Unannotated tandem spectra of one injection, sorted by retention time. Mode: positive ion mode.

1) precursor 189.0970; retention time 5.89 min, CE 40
165.0600	54
148.0516	63
147.0499	350
129.0401	39
123.0142	59
106.0041	88
105.0034	782
87.9939	118
86.9930	999
69.9834	73
68.9826	530

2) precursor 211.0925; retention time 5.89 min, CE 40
170.0656	145
169.0872	42
165.0605	85
151.0348	48
148.0515	75
147.0500	578
147.0079	42
146.0292	51
129.0392	68
129.0199	102
128.0191	999
118.0638	37
111.0097	52
110.0087	411
106.0037	49
105.0035	452
100.0246	133
95.0857	33
91.0543	44
88.1118	35
87.9936	69
86.9930	688
83.0857	37
82.0141	264
81.0706	33
69.9835	43
68.9826	525
59.0494	51

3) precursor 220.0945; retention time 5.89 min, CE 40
215.1109	47
205.1611	85
201.9775	42
198.0979	127
197.0781	76
192.9860	46
179.0701	45
178.0472	217
177.0505	47
175.0828	68
160.0380	161
157.0719	57
156.0337	56
155.0319	372
138.0237	61
137.0218	413
137.0011	82
136.0013	161
119.0552	67
118.9918	67
117.9906	469
117.0404	77
99.9799	237
94.9748	163
77.9657	78
76.9643	999
58.9986	103
58.9538	234

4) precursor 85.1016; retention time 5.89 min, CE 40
69.0703	999
69.0345	298
68.0249	516
54.0058	279

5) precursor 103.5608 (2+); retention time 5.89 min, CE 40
118.0351	42
102.0219	47
101.0261	55
100.0246	358
84.0110	38
83.0150	60
82.5371	55
82.0142	305
80.5355	40
80.0348	77
72.0281	165
71.5302	199
71.0295	999
63.0228	51
62.5248	75
62.0243	431
61.0845	107
60.0814	111

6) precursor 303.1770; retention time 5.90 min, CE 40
303.1762	999
262.0315	22
261.0306	95
243.0208	11
237.9692	27
219.9852	62
218.9830	314
212.2121	19
201.9727	20
200.9728	101
191.9878	13
190.9886	49
182.9615	14
172.9779	39
162.9925	11
154.9669	18
144.9825	18
116.9880	11
98.9767	11
88.0218	16

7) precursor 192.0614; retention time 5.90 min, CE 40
182.9569	39
170.0665	74
151.0354	45
147.0509	65
146.0296	71
129.0205	156
128.0403	51
128.0192	999
111.0096	57
110.0089	406
107.0010	35
105.0705	31
100.0245	146
88.9906	52
86.9933	104
82.0142	241
69.9834	37
68.9826	237

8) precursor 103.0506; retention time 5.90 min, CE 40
103.0545	55
101.0254	40
100.0246	350
83.0146	48
82.0141	331
80.0350	92
71.0295	999
62.0243	364
61.0846	112
60.0813	119

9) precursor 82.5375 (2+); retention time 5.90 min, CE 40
100.0245	116
80.0349	32
72.0282	128
71.5302	178
71.0295	999
63.0228	47
62.5250	71
62.0243	414
55.0547	283

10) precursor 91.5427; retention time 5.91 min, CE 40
82.0148	837
73.0477	579
71.0297	403
65.0391	999

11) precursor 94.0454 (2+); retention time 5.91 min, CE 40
100.0245	82
82.0141	108
72.0282	150
71.5301	189
71.0295	999
63.0230	80
62.5250	115
62.0243	648

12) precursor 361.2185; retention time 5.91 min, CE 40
361.4279	7
361.2186	999

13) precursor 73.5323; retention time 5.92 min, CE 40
72.0279	106
71.5303	164
71.0295	999
63.0231	31
62.5249	40
62.0244	362
56.0501	62
55.0546	67

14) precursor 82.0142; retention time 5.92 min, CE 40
82.0141	120
80.0350	34
71.0295	999
62.0243	456
55.0548	288

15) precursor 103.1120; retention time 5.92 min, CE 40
101.0258	47
100.0245	354
83.0153	38
82.0142	343
80.0346	77
71.0295	999
62.0243	367
61.0846	120
60.0814	123

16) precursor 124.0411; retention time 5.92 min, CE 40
124.0391	393
120.0322	157
119.0365	145
107.0795	162
106.0726	130
102.0223	999
101.0257	798
100.0240	164
98.1009	53
84.0114	621
83.0153	531
82.0139	84

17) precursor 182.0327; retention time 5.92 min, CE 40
160.0808	54
158.0661	57
142.0717	92
141.9583	125
141.0064	139
140.0553	233
137.0658	77
136.0009	284
135.0500	71
123.0403	73
119.0554	219
118.9916	153
118.0335	126
117.9905	999
117.0397	439
113.9638	428
105.0335	672
100.9809	74
100.0244	695
99.9803	603
99.0292	204
97.9689	123
82.0141	531
77.0088	53
72.9375	53
58.9984	349
58.9539	229
56.9426	80

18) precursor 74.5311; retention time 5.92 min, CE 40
72.0284	890
71.5304	999
71.0296	233
63.0232	322
62.5251	147
58.0292	324
57.0342	138
56.0667	134
56.0500	550

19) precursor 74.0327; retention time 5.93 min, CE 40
72.0284	164
71.5303	201
71.0295	999
63.0230	43
62.5248	79
62.0243	397
57.0343	30
56.0500	75

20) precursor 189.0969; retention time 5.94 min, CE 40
165.0605	65
148.0511	59
147.0503	348
129.0402	41
123.0137	46
106.0044	100
105.0035	777
87.9939	118
86.9931	999
69.9833	70
68.9826	546

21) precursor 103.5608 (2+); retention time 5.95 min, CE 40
118.0354	54
102.0221	50
101.0258	55
100.0245	331
84.0117	41
83.0155	47
82.5379	51
82.0141	298
80.5354	44
80.0350	70
73.5323	34
72.0284	133
71.5302	222
71.0295	999
63.0233	39
62.5246	75
62.0244	398
61.0846	185
61.0782	31
60.0812	199
58.0656	30

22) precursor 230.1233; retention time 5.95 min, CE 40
202.1280	85
170.0662	177
165.0602	88
148.0525	109
147.0499	765
129.0388	60
128.0193	415
110.0090	181
105.0333	120
105.0034	554
87.9939	133
86.9929	999
82.0140	72
68.9826	484
57.0703	91

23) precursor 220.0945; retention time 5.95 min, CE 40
205.1603	107
197.0764	73
178.0468	253
177.0476	73
160.0379	205
155.0320	398
138.0252	83
137.0219	429
136.0015	151
118.9937	67
117.9906	529
117.0392	82
99.9797	340
94.9750	151
76.9643	999
58.9986	87
58.9541	202
53.0490	56

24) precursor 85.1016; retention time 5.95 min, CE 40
69.0703	999

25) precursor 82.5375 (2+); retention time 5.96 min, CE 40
100.0245	119
80.0350	43
72.0282	128
71.5302	176
71.0295	999
63.0231	44
62.5249	65
62.0243	376
55.0548	455

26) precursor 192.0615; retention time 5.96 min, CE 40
170.0672	98
170.0300	84
169.0312	33
152.0197	33
151.0740	44
151.0337	42
149.0733	31
147.0502	64
146.0290	82
133.1000	45
133.0633	36
131.9296	45
129.0207	97
128.0189	999
119.0491	51
111.0100	40
110.0088	412
105.0695	54
100.0246	115
93.0704	43
90.9042	38
86.9933	96
83.0152	50
82.0143	253
69.0696	45
68.9826	199
67.0544	35

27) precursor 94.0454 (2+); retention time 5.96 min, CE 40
100.0245	77
82.5375	31
82.0141	89
72.0282	143
71.5302	185
71.0295	999
63.0230	71
62.5250	95
62.0243	578

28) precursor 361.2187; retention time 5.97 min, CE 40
361.2187	999

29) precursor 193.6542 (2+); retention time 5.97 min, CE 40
303.0324	111
213.8603	101
180.1456	78
179.6434	438
171.6386	148
171.1396	336
170.6384	999
170.0661	140
170.0301	109
165.0891	114
163.0386	121
161.6311	241
152.0196	88
151.0725	113
147.0506	93
135.1173	97
135.0441	307
133.1002	91
130.0167	224
129.0205	192
128.0195	74
121.5836	118
112.0061	92
111.0112	83
91.0547	74
69.0703	83
58.0659	75
55.0548	167

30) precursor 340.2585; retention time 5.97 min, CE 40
340.2630	999
323.2584	97
322.2500	662
320.2463	85
299.1750	410
256.1234	57
243.1168	28
241.0979	126
228.1628	32
227.1750	160
226.1929	43
217.8140	28
210.1675	41
209.1643	489
187.0879	91
148.1064	30
147.1023	33
114.0913	444
113.1074	175
96.0810	387
90.0637	39
89.0599	157
79.0545	59
71.0857	27
69.0704	158
59.0499	30

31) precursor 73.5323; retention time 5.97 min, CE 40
72.0285	101
71.5303	167
71.0295	999
63.0227	33
62.5255	51
62.0243	319
56.0500	138
55.0550	151

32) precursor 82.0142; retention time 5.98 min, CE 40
82.0141	108
80.0349	45
71.0296	999
62.0243	431
55.0548	453

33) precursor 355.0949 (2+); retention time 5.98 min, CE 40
622.7416	45
617.3016	42
375.0838	86
339.2369	494
303.0261	108
288.1029	57
287.1076	134
285.0089	112
263.1807	48
249.1853	72
212.7319	43
212.6923	98
205.1438	166
162.0381	63
161.0953	49
160.0423	704
147.1007	480
132.0816	53
114.0372	403
91.0547	296
89.0601	999
87.0445	53
80.9483	42
76.0423	48
75.0268	94
73.0472	94
69.0708	54
59.0496	282

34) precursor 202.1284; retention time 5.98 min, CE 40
162.0348	31
157.0710	44
157.0405	62
156.0384	999
140.0556	48
139.0187	38
137.9979	72
137.0658	38
119.9877	188
119.0712	94
119.0579	77
118.9916	65
118.0650	124
117.9900	33
117.0397	130
113.9631	31
101.9771	78
100.9812	38
100.0245	73
99.0293	69
82.0141	50
78.9615	114
77.9655	34
60.9509	42
58.9982	114

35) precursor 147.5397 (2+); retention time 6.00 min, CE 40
133.5280	55
130.0856	62
125.5230	56
125.0248	88
124.5240	340
121.0273	999
115.5183	91
113.0160	62
111.0445	91
110.5268	88
104.0112	33
101.5211	41
93.0337	202
65.0390	376

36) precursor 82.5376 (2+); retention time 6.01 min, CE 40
100.0245	103
80.0347	39
72.0281	114
71.5301	186
71.0296	999
63.0231	33
62.5251	79
62.0243	397
55.0548	953
53.0390	34

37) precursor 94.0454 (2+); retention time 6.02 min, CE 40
100.0245	78
82.5375	31
82.0141	78
72.0282	151
71.5302	185
71.0295	999
63.0229	63
62.5249	89
62.0243	478

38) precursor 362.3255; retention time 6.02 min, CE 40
362.3239	999
344.3136	11
301.2926	55
300.2889	378
257.2665	19
256.2628	167
212.2367	22
146.1174	63
132.1018	61
102.0915	30
88.0760	51
86.0966	18
84.0811	14
72.0812	12
71.0859	16
70.0656	123
58.0669	12
57.0716	37

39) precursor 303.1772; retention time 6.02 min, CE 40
303.1771	999
278.1249	8
260.1106	11
218.9838	10
212.2117	9
200.9731	10
181.0337	11
91.0540	17
88.0760	8
70.0656	7
58.0655	7
57.0703	6

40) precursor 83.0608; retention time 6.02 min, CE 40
80.0350	34
72.0282	123
71.0295	683
63.0228	47
62.0244	303
56.0579	38
55.0548	999
53.0390	49
53.0027	56

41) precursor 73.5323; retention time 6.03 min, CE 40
72.0283	133
71.5302	233
71.0296	999
62.5251	58
62.0242	398
56.0557	53
56.0501	283
55.0550	244
55.0181	75

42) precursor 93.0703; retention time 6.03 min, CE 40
93.0702	51
91.0545	78
82.0141	81
80.0348	33
77.0391	37
71.0295	999
62.0243	494

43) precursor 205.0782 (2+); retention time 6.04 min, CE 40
233.0674	100
222.0687	76
221.0650	232
203.0542	123
197.0663	141
180.0576	93
179.0553	403
161.0444	77
157.0346	106
154.5561	82
154.0549	265
149.0235	420
145.0514	177
139.0247	92
132.0405	132
131.0189	114
126.0415	190
122.0689	72
121.0648	999
119.0482	83
118.0869	100
118.0450	234
117.0372	103
113.0091	146
101.0087	165
93.0702	662
91.0545	177
69.0341	108

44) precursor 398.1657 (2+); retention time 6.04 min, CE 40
362.2304	96
344.2192	72
278.6083	61
278.1065	154
241.0561	46
219.0785	60
218.5798	132
218.1210	48
218.0780	522
205.1436	152
187.0465	47
169.0343	49
159.0499	67
158.5502	116
158.0501	478
147.1012	415
136.0367	140
121.0646	66
121.0318	43
105.0703	292
103.0755	45
90.0639	64
89.0600	999
87.0441	70
85.0289	80
69.0338	102
59.0496	236
57.0340	78

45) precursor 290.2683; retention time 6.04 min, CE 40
290.2672	999
272.2542	17
253.0128	22
243.2506	32
242.2472	323
235.0078	54
228.2327	34
165.0366	21
122.0808	39
118.0864	38
108.0894	14
107.0881	27
106.0866	76
102.0913	12
89.0782	31
88.0760	270
85.1002	20
74.0606	50
72.0886	16
71.0861	47
71.0682	13
70.0655	38
60.0444	12
58.0730	18
58.0650	45
57.0704	93
56.0501	53

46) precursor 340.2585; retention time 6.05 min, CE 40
323.2547	195
322.2499	999
320.2453	118
303.0238	65
299.1751	547
241.0981	163
227.1746	214
226.1911	64
215.0819	59
212.9525	80
210.1673	46
209.1643	586
200.0688	35
187.0864	156
148.1054	30
140.1459	33
114.0915	574
113.1078	201
102.9065	32
97.0837	32
96.0810	544
90.0631	42
89.0602	189
79.0546	66
69.0703	220
59.0494	57
57.0699	42
55.0544	45

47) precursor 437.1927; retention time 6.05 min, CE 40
437.1923	999
376.2591	13
303.1255	10
284.2965	9
124.9990	11
86.0959	12

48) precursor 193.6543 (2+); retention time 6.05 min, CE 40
303.0979	84
303.0309	87
182.1478	94
180.1434	148
179.6429	306
171.6379	147
171.1399	325
170.6378	999
165.0881	201
163.0694	85
163.0388	259
161.6310	166
161.1256	95
151.0727	161
135.0446	230
133.1011	110
130.5886	81
130.0165	100
129.0198	92
121.5828	80
95.0853	92
93.0697	133
91.0547	97
81.0703	105
69.0708	109
67.0549	114
57.0702	80
55.0547	139

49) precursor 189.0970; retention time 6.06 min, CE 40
165.0613	38
149.0231	191
148.0507	70
147.0498	361
129.0392	58
129.0190	38
123.9910	50
123.0144	55
119.0853	32
106.0035	106
105.0695	35
105.0035	892
91.0535	34
87.9941	123
86.9930	999
69.9834	64
68.9826	574

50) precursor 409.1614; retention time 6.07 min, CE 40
409.1613	999
289.1049	6

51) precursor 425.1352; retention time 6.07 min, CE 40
425.1338	999
363.2283	10
362.2280	47
345.2205	6
344.2164	27
326.2056	10
322.7518	5
303.0730	11
213.1405	10
85.0282	17

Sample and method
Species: Homo sapiens
Acquired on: Thermo Orbitrap Exploris 120
Material: whole blood
Method: positive ion mode, C18
Sample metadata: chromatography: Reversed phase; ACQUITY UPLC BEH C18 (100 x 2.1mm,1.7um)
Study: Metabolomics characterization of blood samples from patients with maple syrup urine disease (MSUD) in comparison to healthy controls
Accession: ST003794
